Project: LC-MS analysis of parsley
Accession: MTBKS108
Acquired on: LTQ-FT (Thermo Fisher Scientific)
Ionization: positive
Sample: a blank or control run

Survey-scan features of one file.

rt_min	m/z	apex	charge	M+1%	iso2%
89.75	620.4371	5.3e3	-	-	-
89.79	526.1737	9.3e3	-	-	-
89.83	613.9127	6.0e3	-	-	-
89.86	526.2154	7.9e3	-	-	-
89.86	581.6018	7.9e3	-	-	-
89.86	650.0239	7.4e3	-	-	-
89.86	480.4591	5.3e3	-	-	-
89.94	736.6533	7.6e3	-	-	-
89.94	480.4325	7.5e3	-	-	-
89.94	328.2748	6.6e3	-	-	-
89.94	849.9841	5.6e3	-	-	-
90.05	526.2104	8.5e3	-	-	-
90.05	329.2871	8.3e3	1	25	-
90.12	650.0141	6.4e3	-	-	-
90.15	1381.1933	7.8e3	-	-	-
90.15	1104.9673	7.4e3	-	-	-
90.15	1004.5228	5.1e3	-	-	-
90.19	328.2747	7.0e3	-	-	-
90.19	324.2071	7.0e3	-	-	-
90.26	341.2507	1.0e4	-	-	-
90.26	581.5665	9.7e3	-	-	-
90.26	613.8746	6.8e3	-	-	-
90.26	690.6060	5.8e3	-	-	-
90.30	581.5962	7.4e3	-	-	-
90.34	526.1724	1.0e4	-	-	-
90.34	480.4260	6.4e3	-	-	-
90.37	736.6777	6.6e3	-	-	-
90.37	1104.9930	5.7e3	-	-	-
90.45	341.2507	7.6e3	-	-	-
90.48	1104.9591	6.6e3	-	-	-
90.52	552.5004	8.2e3	-	-	-
90.52	409.2668	5.0e3	-	-	-
90.52	316.2846	4.9e3	-	-	-
90.55	613.8799	9.3e3	-	-	-
90.55	690.6107	7.3e3	-	-	-
90.55	409.2579	5.0e3	-	-	-
90.59	613.8959	9.4e3	-	-	-
90.59	849.9971	6.2e3	-	-	-
90.66	329.2870	8.1e3	-	-	-
90.74	480.4434	9.4e3	-	-	-
90.74	690.6327	8.2e3	-	-	-
90.74	1104.9811	6.9e3	-	-	-
90.74	442.0094	5.9e3	-	-	-
90.74	409.2696	5.0e3	-	-	-
90.77	442.0146	5.8e3	-	-	-
90.77	409.2737	5.1e3	-	-	-
90.81	613.9169	9.0e3	-	-	-
90.81	480.4587	8.9e3	-	-	-
90.81	736.6934	8.5e3	-	-	-
90.81	442.0229	4.7e3	-	-	-
90.92	329.2872	9.1e3	-	-	-
90.92	324.2070	5.8e3	-	-	-
90.99	480.4500	8.9e3	-	-	-
90.99	613.9047	8.5e3	-	-	-
91.07	526.1818	1.1e4	-	-	-
91.07	667.6077	1.0e4	-	-	-
91.07	613.8757	8.2e3	-	-	-
91.07	552.4899	7.1e3	-	-	-
91.07	441.9947	4.9e3	-	-	-
91.17	266.2326	9.5e3	-	-	-
91.21	649.9781	1.1e4	-	-	-
91.21	480.4226	8.7e3	-	-	-
91.21	736.6390	7.6e3	-	-	-
91.21	338.3418	7.0e3	-	-	-
91.21	690.5987	6.3e3	-	-	-
91.25	736.6539	7.9e3	-	-	-
91.25	552.4965	7.6e3	-	-	-
91.25	690.6179	7.1e3	-	-	-
91.29	1381.1826	7.9e3	-	-	-
91.29	849.9815	5.8e3	-	-	-
91.32	649.9993	1.1e4	-	-	-
91.32	372.3474	4.8e3	-	-	-
91.36	442.0007	5.8e3	-	-	-
91.39	480.4307	9.4e3	-	-	-
91.39	613.8836	9.2e3	-	-	-
91.39	1004.5160	4.8e3	-	-	-
91.39	356.4534	4.7e3	-	-	-
91.54	690.6370	6.3e3	-	-	-
91.54	338.3419	6.1e3	-	-	-
91.58	581.5949	1.1e4	-	-	-
91.58	526.2083	9.9e3	-	-	-
91.58	650.0183	9.4e3	-	-	-
91.58	480.4515	6.9e3	-	-	-
91.61	581.6036	1.0e4	-	-	-
91.61	354.3187	9.8e3	-	-	-
91.61	850.0103	5.0e3	-	-	-
91.61	589.4653	4.9e3	-	-	-
91.65	526.2010	1.1e4	-	-	-
91.65	480.4443	8.1e3	-	-	-
91.72	613.8895	9.1e3	-	-	-
91.72	690.6250	7.7e3	-	-	-
91.72	442.0059	5.6e3	-	-	-
91.76	480.4391	8.8e3	-	-	-
91.79	526.2183	9.9e3	-	-	-
91.79	552.5239	6.6e3	-	-	-
91.79	324.2071	6.5e3	-	-	-
91.79	736.6971	6.3e3	-	-	-
91.87	266.2327	9.3e3	-	-	-
91.87	328.2748	6.6e3	-	-	-
91.94	338.3418	5.0e3	-	-	-
91.98	480.4345	8.6e3	-	-	-
91.98	552.4988	6.9e3	-	-	-
92.05	1104.9758	7.5e3	-	-	-
92.05	552.5064	7.0e3	-	-	-
92.05	442.0085	5.6e3	-	-	-
92.05	1004.5349	4.7e3	-	-	-
92.09	328.2747	6.3e3	-	-	-
92.09	409.2673	5.5e3	-	-	-
92.12	1227.7285	4.7e3	-	-	-
92.16	526.1779	1.1e4	-	-	-
92.16	649.9789	9.1e3	-	-	-
92.16	613.8704	7.8e3	-	-	-
92.16	480.4244	7.7e3	-	-	-
92.16	552.4843	6.6e3	-	-	-
92.16	736.6410	5.6e3	-	-	-
92.16	441.9920	5.4e3	-	-	-
92.16	690.5985	5.3e3	-	-	-
92.20	480.4499	9.4e3	-	-	-
92.23	1381.1822	8.7e3	-	-	-
92.23	849.9832	5.7e3	-	-	-
92.34	650.0238	1.1e4	-	-	-
92.34	613.9108	8.9e3	-	-	-
92.34	552.5231	6.9e3	-	-	-
92.38	480.4557	9.4e3	-	-	-
92.38	736.6910	7.7e3	-	-	-
92.38	850.0267	6.2e3	-	-	-
92.45	581.5918	1.1e4	-	-	-
92.45	389.1120	5.9e3	-	-	-
92.60	343.2664	1.1e4	-	-	-
92.60	1381.1689	8.6e3	-	-	-
92.60	480.4258	8.5e3	-	-	-
92.67	552.5008	5.9e3	-	-	-
92.67	536.2646	5.6e3	1	42	-
92.70	736.6448	8.4e3	-	-	-
92.70	409.2543	5.6e3	-	-	-
92.74	441.9894	6.4e3	-	-	-
92.78	526.2017	9.5e3	1	39	-
92.78	1381.2114	8.7e3	-	-	-
92.78	736.6690	7.9e3	-	-	-
92.78	1104.9826	6.5e3	-	-	-
92.85	613.8947	8.5e3	-	-	-
92.89	552.5059	6.6e3	-	-	-
92.89	442.0065	5.8e3	-	-	-
92.92	480.4334	1.1e4	-	-	-
92.92	613.8827	1.0e4	-	-	-
92.92	849.9822	6.9e3	-	-	-
92.92	441.9969	6.9e3	-	-	-
92.92	356.4515	4.6e3	-	-	-
93.00	736.6561	8.7e3	-	-	-
93.00	690.6168	8.5e3	-	-	-
93.00	552.4916	7.1e3	-	-	-
93.00	381.0336	5.1e3	-	-	-
93.07	354.3187	8.7e3	-	-	-
93.07	480.4221	5.0e3	-	-	-
93.11	480.4388	9.4e3	-	-	-
93.18	370.3317	4.7e3	-	-	-
93.25	328.2748	7.9e3	-	-	-
93.32	1381.2080	7.8e3	-	-	-
93.32	552.5013	6.9e3	-	-	-
93.32	442.0031	5.2e3	-	-	-
93.36	526.1784	9.3e3	-	-	-
93.36	649.9831	8.3e3	-	-	-
93.36	480.4261	7.1e3	-	-	-
93.40	714.4711	7.0e3	1	51	-
93.43	329.2872	7.3e3	-	-	-
93.47	613.9097	1.0e4	-	-	-
93.47	736.6905	8.7e3	-	-	-
93.51	480.4638	9.0e3	-	-	-
93.51	1381.2607	8.5e3	-	-	-
93.51	442.0289	5.5e3	-	-	-
93.54	480.4579	9.1e3	-	-	-
93.58	249.2061	1.1e4	-	-	-
93.58	266.2327	8.4e3	-	-	-
93.58	674.4398	7.4e3	-	-	-
93.58	690.6355	7.0e3	-	-	-
93.65	372.3473	7.2e3	1	26	-
93.65	405.3216	4.8e3	-	-	-
93.76	581.6070	5.9e3	-	-	-
93.80	613.8991	9.5e3	-	-	-
93.80	782.5414	5.3e3	-	-	-
93.80	356.4630	5.2e3	-	-	-
93.84	480.4503	1.1e4	-	-	-
93.84	736.6781	9.5e3	-	-	-
93.84	690.6381	9.0e3	-	-	-
93.84	1381.2342	8.6e3	-	-	-
93.84	266.2327	8.1e3	-	-	-
93.84	552.5149	7.8e3	-	-	-
93.84	1105.0006	7.7e3	-	-	-
93.84	850.0121	7.3e3	-	-	-
93.84	409.2733	6.8e3	-	-	-
93.84	442.0130	6.4e3	-	-	-
93.84	502.2877	5.0e3	-	-	-
93.84	1004.5509	4.9e3	-	-	-
93.84	920.8430	4.7e3	-	-	-
93.84	789.2978	4.6e3	-	-	-
93.87	249.2061	1.1e4	-	-	-
93.91	613.8881	9.9e3	-	-	-
93.91	442.0074	6.3e3	-	-	-
93.91	409.2632	5.8e3	-	-	-
93.91	502.2754	5.6e3	-	-	-
93.91	381.0385	5.2e3	-	-	-
93.94	690.6201	8.1e3	-	-	-
94.02	480.4430	7.9e3	-	-	-
94.05	341.2508	5.2e3	-	-	-
94.09	249.2061	1.0e4	-	-	-
94.09	581.5561	8.9e3	-	-	-
94.09	526.1716	8.4e3	-	-	-
94.09	649.9707	7.7e3	-	-	-
94.09	480.4203	5.8e3	-	-	-
94.09	690.6005	4.8e3	-	-	-
94.14	466.2650	5.0e3	-	-	-
94.17	480.4328	9.0e3	-	-	-
94.17	409.2561	5.9e3	-	-	-
94.21	613.8796	1.1e4	-	-	-
94.21	690.6105	9.0e3	-	-	-
94.21	1381.1746	8.9e3	-	-	-
94.21	552.4904	8.2e3	-	-	-
94.21	441.9968	6.7e3	-	-	-
94.21	1227.7187	5.4e3	-	-	-
94.25	249.2062	1.1e4	-	-	-
94.25	480.4271	1.0e4	-	-	-
94.25	736.6496	9.6e3	-	-	-
94.25	552.4965	6.2e3	-	-	-
94.25	920.8047	5.1e3	-	-	-
94.28	1004.5065	4.9e3	-	-	-
94.32	581.5435	1.0e4	-	-	-
94.32	613.8531	6.8e3	-	-	-
94.32	279.1590	5.4e3	-	-	-
94.36	613.8726	9.3e3	-	-	-
94.36	441.9912	6.4e3	-	-	-
94.39	442.0028	4.9e3	-	-	-
94.46	526.2001	8.8e3	-	-	-
94.50	736.6919	6.7e3	-	-	-
94.50	480.4546	6.3e3	-	-	-
94.54	650.0188	9.9e3	-	-	-
94.54	690.6346	7.8e3	-	-	-
94.54	613.9082	7.8e3	-	-	-
94.65	736.6685	8.9e3	-	-	-
94.65	552.5044	7.0e3	-	-	-
94.68	613.8950	9.1e3	-	-	-
94.68	613.8754	8.1e3	-	-	-
94.68	552.4898	6.3e3	-	-	-
94.72	480.4293	9.2e3	-	-	-
94.72	279.1591	8.9e3	-	-	-
94.72	1104.9722	6.6e3	-	-	-
94.72	308.2948	4.9e3	-	-	-
94.76	690.6066	6.9e3	-	-	-
94.79	480.4388	9.3e3	-	-	-
94.79	690.6230	7.6e3	-	-	-
94.79	266.2327	7.6e3	-	-	-
94.79	849.9928	5.6e3	-	-	-
94.79	1004.5245	5.5e3	-	-	-
94.83	581.6064	9.9e3	-	-	-
94.83	279.1593	9.8e3	-	-	-
94.83	1381.2590	7.1e3	-	-	-
94.83	526.2117	6.2e3	-	-	-
94.94	526.1959	1.1e4	-	-	-
94.94	328.2749	6.8e3	-	-	-
94.97	442.0063	5.3e3	-	-	-
95.05	634.4534	5.3e3	-	-	-
95.05	409.2687	4.7e3	-	-	-
95.12	354.3188	7.4e3	-	-	-
95.12	554.1764	7.0e3	-	-	-
95.16	526.1567	6.0e3	-	-	-
95.19	613.8637	1.0e4	-	-	-
95.19	552.4786	7.5e3	-	-	-
95.19	441.9863	7.2e3	-	-	-
95.23	736.6460	9.4e3	-	-	-
95.23	552.4892	6.5e3	-	-	-
95.30	442.0049	5.9e3	-	-	-
95.30	464.2492	4.7e3	-	-	-
95.37	526.2046	1.1e4	-	-	-
95.37	581.5901	1.1e4	-	-	-
95.41	266.2327	8.0e3	-	-	-
95.41	284.2949	5.7e3	-	-	-
95.41	512.2728	5.4e3	-	-	-
95.52	613.8927	1.0e4	-	-	-
95.52	480.4419	9.4e3	-	-	-
95.52	690.6297	9.1e3	-	-	-
95.52	736.6745	8.8e3	-	-	-
95.52	552.5056	8.4e3	-	-	-
95.52	849.9920	6.8e3	-	-	-
95.52	1004.5276	5.0e3	-	-	-
95.59	249.2061	1.1e4	1	15	-
95.59	736.6511	9.7e3	-	-	-
95.59	480.4278	9.7e3	-	-	-
95.66	284.2949	7.7e3	-	-	-
95.70	480.4547	8.4e3	-	-	-
95.70	480.4475	7.1e3	-	-	-
95.70	552.5210	6.3e3	-	-	-
95.70	650.0349	5.1e3	-	-	-
95.74	249.2060	1.0e4	1	16	-
95.74	613.9112	9.2e3	-	-	-
95.74	714.4712	6.5e3	-	-	-
95.77	471.3798	6.4e3	-	-	-
95.81	1381.1971	8.3e3	-	-	-
95.81	328.2748	7.4e3	-	-	-
95.84	690.6116	8.1e3	-	-	-
95.92	392.2281	4.9e3	-	-	-
95.99	581.5582	1.1e4	-	-	-
95.99	526.1684	1.0e4	-	-	-
95.99	480.4173	7.8e3	-	-	-
96.03	512.2731	1.1e4	-	-	-
96.03	552.4835	7.0e3	-	-	-
96.03	849.9632	6.5e3	-	-	-
96.03	284.2949	6.5e3	-	-	-
96.03	546.4006	4.9e3	-	-	-
96.06	480.4299	1.0e4	-	-	-
96.06	438.3580	7.8e3	1	34	-
96.06	1381.1547	7.7e3	-	-	-
96.06	441.9942	5.6e3	-	-	-
96.06	1004.4937	4.8e3	-	-	-
96.10	613.8870	1.1e4	-	-	-
96.10	690.6223	1.0e4	-	-	-
96.10	552.4966	8.8e3	-	-	-
96.10	849.9807	7.1e3	-	-	-
96.10	329.2871	5.6e3	-	-	-
96.10	789.2739	5.6e3	-	-	-
96.10	502.2726	5.3e3	-	-	-
96.14	328.2746	6.2e3	-	-	-
96.17	649.9702	1.1e4	-	-	-
96.17	526.1709	1.0e4	-	-	-
96.17	613.8610	8.2e3	-	-	-
96.17	480.4205	7.6e3	-	-	-
96.24	409.2628	5.8e3	-	-	-
96.24	442.0027	5.6e3	-	-	-
96.24	334.8533	4.8e3	-	-	-
96.28	552.5040	7.2e3	-	-	-
96.28	414.2337	4.8e3	-	-	-
96.28	410.2386	4.7e3	-	-	-
96.32	649.9742	7.5e3	-	-	-
96.35	613.8758	1.0e4	-	-	-
96.35	409.2541	5.5e3	-	-	-
96.39	736.6630	1.1e4	-	-	-
96.39	450.2701	5.8e3	-	-	-
96.39	1227.7503	4.8e3	-	-	-
96.42	329.2871	6.0e3	-	-	-
96.46	324.2898	6.5e3	-	-	-
96.46	514.2441	6.2e3	-	-	-
96.50	581.6096	1.1e4	-	-	-
96.50	650.0348	1.0e4	-	-	-
96.50	613.9226	7.6e3	-	-	-
96.53	526.2146	1.0e4	-	-	-
96.53	480.4589	7.5e3	-	-	-
96.53	409.2811	4.9e3	-	-	-
96.64	249.2062	1.1e4	-	-	-
96.64	690.6371	8.8e3	-	-	-
96.68	480.4532	1.0e4	-	-	-
96.72	1105.0190	6.8e3	-	-	-
96.75	480.4414	9.6e3	-	-	-
96.75	789.2870	4.9e3	-	-	-
96.79	613.8935	9.6e3	-	-	-
96.79	266.2327	6.3e3	-	-	-
96.79	442.0081	6.1e3	-	-	-
96.83	436.2543	5.4e3	-	-	-
96.86	480.4474	1.0e4	-	-	-
96.86	736.6774	1.0e4	-	-	-
96.90	552.5146	7.2e3	-	-	-
96.90	409.2705	4.7e3	-	-	-
96.93	502.2844	4.9e3	-	-	-
96.97	613.9024	9.5e3	-	-	-
96.97	690.6405	9.2e3	-	-	-
96.97	471.3797	6.5e3	-	-	-
97.01	581.6150	8.9e3	-	-	-
97.01	442.0214	5.0e3	-	-	-
97.04	736.6893	1.0e4	-	-	-
97.04	409.2759	6.6e3	-	-	-
97.04	381.0515	5.0e3	-	-	-
97.04	502.2895	5.0e3	-	-	-
97.08	442.0159	7.7e3	-	-	-
97.08	310.3106	4.8e3	-	-	-
97.08	356.4671	4.8e3	-	-	-
97.12	328.2747	6.3e3	-	-	-
97.12	736.7085	5.6e3	-	-	-
97.23	1105.0216	7.3e3	-	-	-
97.26	526.1750	6.4e3	-	-	-
97.26	483.7227	5.3e3	-	-	-
97.30	581.5663	1.1e4	-	-	-
97.30	613.8740	8.2e3	-	-	-
97.30	552.4876	6.7e3	-	-	-
97.34	613.9206	1.0e4	-	-	-
97.34	480.4636	9.6e3	-	-	-
97.34	552.5313	9.2e3	-	-	-
97.34	690.6629	8.8e3	-	-	-
97.34	850.0389	7.3e3	-	-	-
97.34	442.0269	6.2e3	-	-	-
97.34	409.2813	5.6e3	-	-	-
97.34	1004.5868	5.0e3	-	-	-
97.37	526.2322	8.6e3	-	-	-
97.37	581.6235	8.3e3	-	-	-
97.37	480.4729	7.1e3	-	-	-
97.37	492.2808	4.8e3	-	-	-
97.44	613.9029	9.4e3	-	-	-
97.44	480.4466	9.1e3	-	-	-
97.44	324.2898	6.0e3	-	-	-
97.44	409.2675	5.9e3	-	-	-
97.44	370.3318	5.1e3	-	-	-
97.48	736.6632	1.0e4	-	-	-
97.48	835.5447	7.8e3	-	-	-
97.48	1104.9825	7.5e3	-	-	-
